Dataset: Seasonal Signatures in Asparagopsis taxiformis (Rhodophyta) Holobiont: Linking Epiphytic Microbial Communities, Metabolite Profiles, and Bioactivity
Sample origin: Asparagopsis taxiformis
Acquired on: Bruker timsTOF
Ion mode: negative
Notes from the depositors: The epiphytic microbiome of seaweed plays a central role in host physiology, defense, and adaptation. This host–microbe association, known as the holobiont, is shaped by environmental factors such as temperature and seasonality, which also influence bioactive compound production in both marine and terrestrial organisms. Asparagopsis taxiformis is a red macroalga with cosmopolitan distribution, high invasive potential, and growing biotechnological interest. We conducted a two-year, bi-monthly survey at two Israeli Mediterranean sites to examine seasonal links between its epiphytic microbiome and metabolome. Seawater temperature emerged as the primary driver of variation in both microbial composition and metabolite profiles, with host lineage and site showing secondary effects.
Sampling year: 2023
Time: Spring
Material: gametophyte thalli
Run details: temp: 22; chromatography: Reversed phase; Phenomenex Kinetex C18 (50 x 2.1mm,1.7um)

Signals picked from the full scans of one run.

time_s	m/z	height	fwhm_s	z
26	224.9235	4.1e4	7	-
26	222.9256	4.0e4	7	-
26	118.9989	2.7e4	5	-
26	137.0096	2.1e4	5	-
26	136.9247	1.8e4	8	-
26	138.9228	1.7e4	10	-
26	178.9758	1.5e4	7	-
26	100.9883	1.5e4	6	-
26	182.9128	1.5e4	6	-
26	178.8447	9.7e3	7	-
26	173.0576	8.4e3	7	-
28	182.8255	2.6e5	7	-
28	274.8232	1.7e5	7	-
28	276.8212	1.6e5	7	-
28	177.8699	1.4e5	7	-
28	180.8275	1.4e5	7	-
28	184.8234	1.2e5	5	-
28	160.8434	1.2e5	7	-
28	199.9934	7.0e4	5	-
28	201.9915	6.7e4	5	-
28	272.8250	6.0e4	5	-
28	158.8455	5.6e4	5	-
28	281.9180	5.6e4	5	-
28	162.8415	5.5e4	5	-
28	279.7786	5.1e4	5	-
28	281.7766	4.9e4	5	-
28	279.9198	3.0e4	5	-
28	283.9160	2.6e4	5	-
28	214.9309	7.8e3	7	-
30	262.8393	1.0e6	7	1
30	260.8414	5.2e5	7	-
30	344.7637	1.0e5	5	-
30	342.7657	9.8e4	5	-
30	304.8054	6.8e4	7	-
30	222.9078	4.7e4	7	-
30	420.7796	4.7e4	5	-
30	418.7820	4.6e4	5	-
30	306.8030	4.5e4	7	-
30	218.8494	4.3e4	5	-
30	200.8667	4.3e4	7	-
